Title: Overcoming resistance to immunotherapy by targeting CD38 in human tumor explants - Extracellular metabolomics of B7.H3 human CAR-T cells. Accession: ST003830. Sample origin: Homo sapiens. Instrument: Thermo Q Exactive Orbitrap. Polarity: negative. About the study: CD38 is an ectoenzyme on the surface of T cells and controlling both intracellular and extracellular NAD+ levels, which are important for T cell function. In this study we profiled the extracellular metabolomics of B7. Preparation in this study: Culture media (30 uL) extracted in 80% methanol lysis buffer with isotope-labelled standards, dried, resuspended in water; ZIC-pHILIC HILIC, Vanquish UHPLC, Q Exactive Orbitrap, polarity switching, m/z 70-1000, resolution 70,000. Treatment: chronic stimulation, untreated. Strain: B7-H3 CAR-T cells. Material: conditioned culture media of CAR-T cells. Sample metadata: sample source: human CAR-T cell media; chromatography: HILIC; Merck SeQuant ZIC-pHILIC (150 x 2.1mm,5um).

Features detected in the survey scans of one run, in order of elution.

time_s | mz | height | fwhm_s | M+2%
546 | 116.071 | 1.6e6 | 77 | -
546 | 425.063 | 1.1e6 | 10 | -
546 | 225.061 | 7.8e5 | 11 | -
546 | 255.071 | 7.6e5 | 7 | -
546 | 431.066 | 6.7e5 | 15 | -
546 | 457.062 | 6.3e5 | 11 | -
546 | 299.098 | 6.3e5 | 9 | -
546 | 116.972 | 5.1e5 | 6 | -
546 | 351.092 | 4.8e5 | 9 | -
546 | 165.055 | 3.9e5 | 8 | -
546 | 128.972 | 3.8e5 | 8 | -
546 | 221.066 | 3.7e5 | 13 | -
546 | 103.040 | 3.7e5 | 13 | -
546 | 247.058 | 3.2e5 | 9 | -
548 | 331.047 | 2.8e6 | 13 | -
548 | 293.009 | 2.0e6 | 11 | -
548 | 540.141 | 1.6e6 | 17 | -
548 | 493.099 | 1.6e6 | 11 | -
548 | 181.071 | 1.3e6 | 17 | -
548 | 293.051 | 1.3e6 | 41 | -
548 | 176.071 | 1.1e6 | 36 | -
548 | 317.024 | 1.1e6 | 14 | -
548 | 330.051 | 7.6e5 | 16 | -
548 | 221.012 | 5.5e5 | 9 | -
548 | 155.035 | 5.0e5 | 11 | -
548 | 249.061 | 4.3e5 | 14 | -
548 | 154.058 | 3.7e5 | 8 | -
548 | 334.125 | 3.4e5 | 8 | -
548 | 152.071 | 2.7e5 | 7 | -
549 | 83.014 | 2.7e6 | 9 | -
549 | 73.029 | 1.7e6 | 17 | -
549 | 249.024 | 1.2e6 | 16 | -
549 | 72.993 | 9.9e5 | 14 | -
549 | 435.077 | 9.1e5 | 18 | -
549 | 177.040 | 7.3e5 | 14 | -
549 | 176.038 | 4.9e5 | 10 | -
549 | 137.024 | 4.7e5 | 46 | -
549 | 427.060 | 4.4e5 | 7 | -
549 | 167.035 | 4.1e5 | 10 | -
549 | 135.945 | 3.8e5 | 22 | -
549 | 313.032 | 3.3e5 | 8 | -
550 | 127.051 | 1.4e6 | 5 | -
550 | 264.072 | 1.2e6 | 15 | -
550 | 151.984 | 9.6e5 | 13 | -
550 | 141.018 | 8.6e5 | 40 | -
550 | 153.016 | 7.3e5 | 10 | -
550 | 471.078 | 6.3e5 | 13 | -
550 | 139.040 | 5.3e5 | 18 | -
550 | 278.981 | 4.6e5 | 9 | -
550 | 171.041 | 4.2e5 | 11 | -
550 | 483.091 | 4.1e5 | 8 | -
550 | 377.072 | 3.7e5 | 13 | -
550 | 275.053 | 2.4e5 | 9 | -
551 | 235.045 | 2.4e6 | 27 | -
551 | 97.029 | 1.7e6 | 22 | -
551 | 265.056 | 1.5e6 | 11 | -
551 | 205.052 | 1.5e6 | 18 | -
551 | 335.061 | 1.1e6 | 14 | -
551 | 127.003 | 1.1e6 | 5 | -
551 | 112.040 | 1.0e6 | 31 | -
551 | 148.991 | 9.0e5 | 13 | -
551 | 110.024 | 7.8e5 | 22 | -
551 | 127.040 | 7.3e5 | 14 | -
551 | 145.050 | 5.5e5 | 16 | -
551 | 282.064 | 4.9e5 | 14 | -
551 | 444.086 | 3.7e5 | 8 | -
551 | 248.077 | 3.2e5 | 16 | -
551 | 138.056 | 3.2e5 | 24 | -
551 | 145.031 | 2.8e5 | 14 | -
551 | 163.061 | 2.6e5 | 5 | -
552 | 367.069 | 1.6e6 | 23 | -
552 | 546.171 | 1.5e6 | 10 | -
552 | 155.993 | 1.5e6 | 8 | -
552 | 445.082 | 1.1e6 | 10 | -
552 | 115.040 | 1.1e6 | 30 | -
552 | 141.019 | 9.2e5 | 23 | -
552 | 397.079 | 5.5e5 | 11 | -
552 | 140.035 | 4.3e5 | 9 | -
552 | 216.050 | 4.0e5 | 7 | -
552 | 307.047 | 3.5e5 | 21 | -
552 | 394.103 | 3.4e5 | 8 | -
552 | 246.061 | 3.3e5 | 17 | -
552 | 86.033 | 3.1e5 | 14 | -
552 | 481.100 | 3.0e5 | 11 | -
552 | 407.082 | 2.8e5 | 13 | -
552 | 463.091 | 2.8e5 | 9 | -
552 | 393.101 | 2.5e5 | 6 | -
552 | 151.040 | 2.5e5 | 19 | -
553 | 554.158 | 2.4e6 | 9 | -
553 | 535.155 | 8.7e5 | 9 | -
553 | 395.099 | 8.5e5 | 9 | -
553 | 281.026 | 7.1e5 | 10 | -
553 | 416.178 | 5.7e5 | 10 | -
553 | 391.069 | 5.2e5 | 9 | -
553 | 335.094 | 4.5e5 | 13 | -
553 | 553.160 | 4.0e5 | 7 | -
553 | 394.079 | 3.2e5 | 14 | -
553 | 164.056 | 3.2e5 | 18 | -
554 | 245.030 | 2.1e6 | 17 | -
554 | 91.040 | 1.2e6 | 149 | -
